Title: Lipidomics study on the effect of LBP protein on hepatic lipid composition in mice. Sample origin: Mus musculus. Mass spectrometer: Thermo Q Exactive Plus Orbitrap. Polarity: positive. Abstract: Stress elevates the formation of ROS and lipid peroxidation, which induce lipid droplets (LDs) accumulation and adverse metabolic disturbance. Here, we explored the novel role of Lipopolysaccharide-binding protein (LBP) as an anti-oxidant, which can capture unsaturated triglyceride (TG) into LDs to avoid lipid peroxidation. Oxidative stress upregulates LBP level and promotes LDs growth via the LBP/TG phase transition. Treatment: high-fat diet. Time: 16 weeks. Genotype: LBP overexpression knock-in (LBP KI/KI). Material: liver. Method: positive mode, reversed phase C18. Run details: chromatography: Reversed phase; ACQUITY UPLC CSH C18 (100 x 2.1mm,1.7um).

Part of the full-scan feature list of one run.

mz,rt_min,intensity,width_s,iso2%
740.527,8.72,7.5e5,6,-
906.498,8.72,7.4e5,8,-
1254.837,8.72,7.2e5,5,-
207.136,8.72,6.6e5,6,-
229.144,8.72,6.4e5,8,-
833.536,8.72,5.9e5,6,-
1702.105,8.72,5.6e5,5,-
279.095,8.72,4.4e5,211,-
928.594,8.75,1.4e6,6,-
301.548,8.75,1.4e6,9,-
770.573,8.75,1.3e6,11,-
651.539,8.75,8.3e5,5,-
850.610,8.75,7.5e5,9,-
893.532,8.75,5.5e5,5,-
926.523,8.75,5.4e5,8,-
207.387,8.75,4.3e5,6,-
1297.316,8.75,4.1e5,6,-
628.554,8.75,3.9e5,27,-
686.204,8.75,3.4e5,13,-
866.626,8.77,7.0e5,8,-
913.529,8.77,6.1e5,11,-
887.515,8.77,5.0e5,9,-
912.522,8.77,4.6e5,12,-
207.141,8.77,4.1e5,9,-
325.238,8.77,2.2e5,13,-
201.113,8.77,2.2e5,15,-
922.558,8.83,1.6e6,7,-
870.544,8.83,1.6e6,7,28
208.144,8.83,8.3e5,7,-
208.150,8.83,4.7e5,7,-
208.395,8.83,4.3e5,7,-
891.640,8.83,3.2e5,10,-
243.124,8.83,1.7e5,14,-
309.243,8.83,1.6e5,12,-
356.289,8.83,1.2e5,11,-
383.319,8.83,1.0e5,11,-
741.533,8.85,1.1e6,7,14
790.538,8.85,4.2e5,5,-
787.531,8.85,3.9e5,5,-
861.536,8.85,3.8e5,10,-
816.544,8.85,3.4e5,5,-
353.270,8.85,2.4e5,14,-
923.506,8.85,1.9e5,5,-
304.895,8.85,1.9e5,12,-
284.296,8.85,1.5e5,11,-
573.903,8.85,1.4e5,7,-
392.289,8.85,1.3e5,10,-
290.161,8.85,1.3e5,11,-
236.168,8.85,1.3e5,10,-
399.327,8.85,1.2e5,11,-
302.233,8.85,1.1e5,10,-
371.317,8.85,1.1e5,10,-
496.422,8.85,9.3e4,8,-
205.123,8.85,8.6e4,11,-
251.238,8.85,8.0e4,8,-
296.260,8.85,8.0e4,10,-
793.551,8.88,1.3e6,8,-
728.523,8.88,4.5e5,5,-
685.208,8.88,2.7e5,14,-
810.532,8.88,2.4e5,7,-
285.207,8.88,2.2e5,14,-
483.371,8.88,1.9e5,10,-
280.236,8.88,1.8e5,11,-
532.423,8.88,1.7e5,11,-
255.233,8.88,1.7e5,12,-
341.233,8.88,1.6e5,12,-
283.228,8.88,1.5e5,12,-
269.175,8.88,1.4e5,12,-
269.139,8.88,1.2e5,11,-
267.233,8.88,1.2e5,11,-
663.457,8.88,1.1e5,11,-
285.243,8.88,1.1e5,11,-
275.201,8.88,9.9e4,11,-
344.244,8.88,9.1e4,10,-
247.170,8.88,8.9e4,8,-
235.170,8.88,7.9e4,10,-
752.527,8.90,3.4e5,6,-
1673.087,8.90,3.1e5,6,-
209.133,8.90,3.0e5,6,-
220.935,8.90,2.3e5,11,-
209.140,8.90,1.9e5,6,-
812.547,8.90,1.9e5,11,-
824.774,8.90,1.7e5,11,-
358.369,8.90,1.5e5,12,-
343.155,8.90,1.5e5,8,-
259.155,8.90,1.3e5,11,-
419.318,8.90,1.2e5,11,-
343.249,8.90,1.2e5,10,-
217.196,8.90,1.2e5,11,-
295.957,8.90,1.2e5,6,-
385.296,8.90,1.1e5,8,-
530.407,8.90,9.1e4,7,-
228.270,8.90,9.0e4,8,-
295.191,8.90,8.2e4,10,-
880.511,8.92,1.2e6,8,21
792.557,8.92,1.0e6,7,-
902.493,8.92,4.7e5,8,-
874.496,8.92,4.1e5,7,-
714.511,8.92,3.0e5,7,-
896.478,8.92,2.9e5,6,-
283.191,8.92,2.1e5,12,-
814.538,8.92,2.0e5,8,-
884.612,8.92,1.9e5,6,-
912.448,8.92,1.5e5,6,-
261.222,8.92,1.3e5,10,-
570.460,8.92,1.1e5,10,-
520.511,8.92,1.0e5,5,-
241.217,8.92,9.7e4,8,-
263.165,8.92,8.5e4,10,-
253.181,8.92,8.2e4,8,-
251.165,8.92,7.7e4,10,-
263.202,8.92,7.7e4,5,-
577.521,8.95,6.4e5,7,-
288.923,8.95,5.2e5,12,-
226.952,8.95,3.6e5,12,-
356.910,8.95,1.1e5,10,-
438.381,8.95,9.9e4,10,-
316.286,8.95,9.6e4,7,-
758.226,8.95,9.5e4,7,-
278.221,8.95,8.5e4,5,-
265.181,8.97,1.4e5,12,-
365.107,8.99,2.8e5,14,-
858.599,9.01,1.1e6,5,-
925.517,9.01,1.0e6,12,-
841.622,9.01,7.8e5,9,-
827.614,9.04,1.2e6,8,-
988.688,9.04,1.1e6,8,-
1691.114,9.04,8.1e5,9,-
226.145,9.06,1.2e6,8,-
645.548,9.06,1.1e6,5,-
226.151,9.06,9.7e5,5,-
771.573,9.06,9.0e5,5,-
930.610,9.08,1.0e6,8,-
805.057,9.08,1.0e6,9,-
840.625,9.08,9.4e5,9,-
311.223,9.08,8.0e5,13,-
826.610,9.10,1.6e6,9,-
924.276,9.12,1.4e6,4,-
931.532,9.12,1.2e6,5,-
926.272,9.12,9.9e5,5,-
202.144,9.14,1.6e6,8,-
872.541,9.14,1.1e6,7,-
202.150,9.14,9.0e5,8,-
202.395,9.14,7.7e5,7,-
828.555,9.16,3.7e5,7,-
858.531,9.16,3.3e5,5,-
285.207,9.16,2.5e5,5,-
771.518,9.18,7.9e5,5,-
858.594,9.18,4.1e5,7,-
353.270,9.18,2.6e5,5,-
885.551,9.21,1.0e6,7,-
817.623,9.21,7.8e5,9,-
856.510,9.21,7.3e5,14,-
793.056,9.21,5.3e5,8,-
806.064,9.21,4.3e5,9,-
685.208,9.21,3.4e5,5,-
311.259,9.21,3.1e5,5,-
863.569,9.23,1.2e6,5,-
1568.159,9.23,7.9e5,9,-
1197.317,9.23,5.6e5,6,-
227.129,9.23,3.8e5,51,-
203.134,9.23,3.4e5,9,-
339.291,9.23,3.3e5,13,-
1527.623,9.25,1.4e6,5,-
777.546,9.25,1.1e6,8,-
785.532,9.25,8.7e5,5,-
1592.089,9.25,7.9e5,6,63
398.763,9.25,5.8e5,8,-
858.497,9.25,5.3e5,9,-
917.541,9.25,4.7e5,8,-
314.270,9.25,3.7e5,77,-
758.194,9.27,1.5e6,6,-
1148.847,9.27,1.2e6,5,-
811.539,9.27,8.7e5,5,-
842.524,9.27,8.7e5,8,-
802.609,9.27,8.4e5,9,-
838.557,9.27,5.6e5,16,-
229.145,9.27,5.5e5,439,-
820.026,9.27,5.1e5,6,-
879.526,9.27,4.9e5,8,-
281.249,9.27,3.7e5,61,-
256.265,9.27,3.6e5,62,-
1564.130,9.30,9.1e5,9,-
910.512,9.30,4.7e5,9,-
274.275,9.30,4.0e5,61,-
263.238,9.30,3.3e5,61,-
253.217,9.30,2.8e5,27,-
793.561,9.32,1.1e6,9,-
838.513,9.32,5.5e5,11,-
916.530,9.32,4.9e5,9,-
865.530,9.32,4.1e5,10,-
727.576,9.34,8.8e5,5,-
842.570,9.34,6.8e5,5,-
217.108,9.34,3.2e5,50,-
874.558,9.36,1.6e6,5,-
722.558,9.36,1.0e6,5,-
807.071,9.36,4.8e5,5,-
690.509,9.36,3.3e5,4,-
1542.053,9.36,2.2e5,5,-
910.555,9.36,1.6e5,8,-
703.578,9.36,1.4e5,12,-
1481.047,9.38,7.8e5,5,-
1194.824,9.38,5.8e5,7,-
778.480,9.38,5.6e5,7,-
852.477,9.38,5.3e5,5,-
1546.083,9.38,5.1e5,5,-
599.507,9.38,4.7e5,7,-
1524.104,9.38,4.6e5,5,-
1568.068,9.38,4.6e5,5,-
841.647,9.38,4.3e5,4,93
846.460,9.38,3.5e5,5,-
1570.078,9.38,2.8e5,4,-
536.168,9.38,2.0e5,49,-
265.181,9.38,1.9e5,46,-
735.500,9.38,1.7e5,5,-
327.218,9.38,1.5e5,10,-
259.155,9.38,1.5e5,48,-
544.460,9.38,1.5e5,9,-
483.370,9.38,1.2e5,36,-
419.318,9.38,1.1e5,10,-
792.593,9.40,7.6e5,7,-
862.432,9.40,2.6e5,7,-
1199.782,9.40,2.4e5,7,-
827.632,9.40,2.3e5,5,-
1222.849,9.40,1.8e5,5,-
1215.753,9.40,1.7e5,5,-
215.129,9.40,1.7e5,49,-
355.249,9.40,1.2e5,8,-
255.160,9.40,1.2e5,12,-
253.144,9.40,1.1e5,7,-
858.527,9.40,9.3e4,9,-
512.418,9.40,8.6e4,7,-
265.004,9.40,6.3e4,5,-
876.804,9.42,6.3e5,4,-
1506.057,9.42,2.1e5,7,-
778.542,9.42,2.0e5,7,-
1528.039,9.42,1.8e5,5,-
853.808,9.42,1.7e5,8,-
438.381,9.42,1.1e5,8,-
532.423,9.42,1.1e5,48,-
330.301,9.42,8.8e4,8,-
381.317,9.42,6.5e4,7,-
430.382,9.45,1.1e6,7,-
856.585,9.45,4.4e5,18,-
872.478,9.45,3.7e5,7,-
429.375,9.45,3.5e5,7,-
828.555,9.45,2.4e5,13,-
291.197,9.45,2.0e5,49,-
866.465,9.45,1.6e5,5,-
269.176,9.45,8.5e4,8,-
225.222,9.45,8.2e4,7,-
804.495,9.47,6.9e5,7,-
878.493,9.47,5.3e5,8,-
625.523,9.47,4.0e5,7,-
1554.057,9.47,3.9e5,5,-
365.107,9.47,3.2e5,12,-
850.495,9.47,3.2e5,8,-
888.449,9.47,2.7e5,5,-
946.479,9.47,2.0e5,9,-
947.493,9.47,1.9e5,5,-
940.463,9.47,1.9e5,5,-
1576.044,9.47,1.8e5,7,-
502.412,9.47,1.7e5,49,-
241.144,9.47,1.7e5,46,-
603.538,9.49,8.4e5,7,-
720.558,9.49,8.0e5,7,-
717.593,9.49,7.6e5,7,-
1533.079,9.49,7.2e5,4,-
818.610,9.49,6.6e5,7,-
775.551,9.49,2.2e5,5,-
210.135,9.49,1.4e5,10,-
399.327,9.49,1.2e5,45,-
241.181,9.49,1.1e5,34,-
272.150,9.49,1.1e5,29,-
202.108,9.49,1.1e5,19,-
225.150,9.49,9.7e4,46,-
230.176,9.49,9.2e4,46,-
228.197,9.49,8.6e4,9,-
933.548,9.51,1.0e6,7,26
846.545,9.51,8.3e5,8,-
934.641,9.51,8.1e5,7,-
927.533,9.51,5.2e5,7,-
930.611,9.51,5.1e5,5,-
202.144,9.51,3.8e5,5,-
898.558,9.51,2.9e5,8,-
202.150,9.51,2.3e5,5,-
995.517,9.51,2.0e5,7,-
1701.096,9.51,1.7e5,7,-
943.503,9.51,1.6e5,5,-
328.249,9.51,1.4e5,11,-
325.202,9.51,1.2e5,15,-
263.202,9.51,1.1e5,44,-
226.181,9.51,9.1e4,33,-
208.134,9.51,8.5e4,29,-
836.607,9.54,7.2e5,8,-
843.637,9.54,6.9e5,8,-
819.072,9.54,5.1e5,4,-
842.642,9.54,3.5e5,8,-
283.228,9.54,2.0e5,46,-
1572.100,9.54,1.8e5,11,-
852.565,9.54,1.7e5,7,-
373.296,9.54,1.5e5,42,-
255.196,9.54,1.4e5,46,-
397.312,9.54,1.2e5,23,-
253.181,9.54,1.2e5,49,-
279.197,9.54,1.1e5,22,-
546.439,9.54,9.9e4,46,-
244.192,9.54,9.4e4,39,-
302.234,9.54,9.2e4,44,-
432.334,9.54,7.9e4,30,-
216.160,9.54,7.9e4,19,-
246.171,9.54,7.6e4,21,-
1568.170,9.56,1.3e6,6,-
1590.150,9.56,1.0e6,6,87
868.540,9.56,5.5e5,7,-
828.626,9.56,5.3e5,7,-
301.547,9.56,4.8e5,7,-
864.528,9.56,4.8e5,7,56
411.771,9.56,4.2e5,7,-
201.639,9.56,4.0e5,7,-
795.576,9.56,4.0e5,6,-
884.514,9.56,3.3e5,7,-
283.191,9.56,3.0e5,52,-
904.539,9.56,2.3e5,7,-
952.501,9.56,2.3e5,5,-
201.645,9.56,2.3e5,6,-
249.186,9.56,2.1e5,49,-
280.236,9.56,2.1e5,48,-
890.536,9.56,2.1e5,10,-
1020.491,9.56,2.0e5,5,-
201.890,9.56,1.8e5,6,-
269.249,9.56,1.7e5,26,-
231.124,9.56,1.4e5,48,-
233.191,9.56,1.4e5,37,-
474.381,9.56,1.4e5,48,-
392.289,9.56,1.4e5,41,-
572.491,9.56,1.3e5,48,-
201.113,9.56,1.2e5,20,-
345.265,9.56,1.2e5,48,-
544.424,9.56,1.2e5,19,-
323.223,9.56,1.1e5,43,-
613.563,9.56,8.6e4,19,-
273.134,9.56,8.1e4,24,-
265.254,9.56,8.0e4,40,-
766.578,9.58,1.4e6,5,-
942.546,9.58,4.6e5,7,-
891.546,9.58,4.5e5,7,-
926.520,9.58,3.2e5,7,-
575.506,9.58,2.5e5,7,-
936.528,9.58,2.4e5,5,-
358.369,9.58,2.0e5,49,-
307.191,9.58,1.4e5,46,-
264.197,9.58,1.4e5,23,-
357.301,9.58,1.1e5,12,-
373.312,9.58,1.1e5,19,-
221.155,9.58,9.8e4,44,-
760.490,9.61,8.3e5,7,-
770.512,9.61,5.4e5,5,-
918.610,9.61,4.1e5,6,-
792.556,9.61,3.0e5,6,-
641.554,9.61,3.0e5,6,-
857.590,9.61,2.4e5,16,-
217.196,9.61,1.3e5,46,-
778.542,9.63,8.8e5,7,-
1476.860,9.63,2.4e5,6,-
894.557,9.63,1.1e5,6,-
452.397,9.63,6.4e4,15,-
259.119,9.63,6.2e4,13,-
848.561,9.65,7.5e5,7,29
900.574,9.65,6.1e5,8,26
1454.876,9.65,2.2e5,6,-
202.648,9.65,2.0e5,8,-
202.654,9.65,1.3e5,6,-
888.569,9.65,6.6e4,7,-
874.790,9.68,1.5e6,12,-
1428.863,9.68,9.0e5,6,38
1450.845,9.68,8.8e5,6,27
852.805,9.68,6.3e5,6,-
794.570,9.68,5.4e5,8,-
838.562,9.68,5.4e5,11,-
880.836,9.68,4.4e5,7,-
774.547,9.68,4.0e5,8,-
747.909,9.68,3.3e5,6,-
824.774,9.68,2.9e5,13,-
822.604,9.68,2.9e5,7,-
1445.891,9.68,2.0e5,6,-
860.545,9.68,1.5e5,8,-
857.761,9.68,9.2e4,12,-
656.584,9.68,9.0e4,11,-
249.222,9.68,8.6e4,15,-
850.495,9.68,7.0e4,12,-
312.226,9.68,6.9e4,13,-
786.506,9.70,1.1e6,7,-
854.493,9.70,2.7e5,8,-
601.524,9.70,1.9e5,8,-
848.478,9.70,1.6e5,5,-
780.495,9.70,1.3e5,5,-
826.494,9.70,1.1e5,5,-
635.467,9.70,1.0e5,5,-
923.490,9.70,9.7e4,5,-
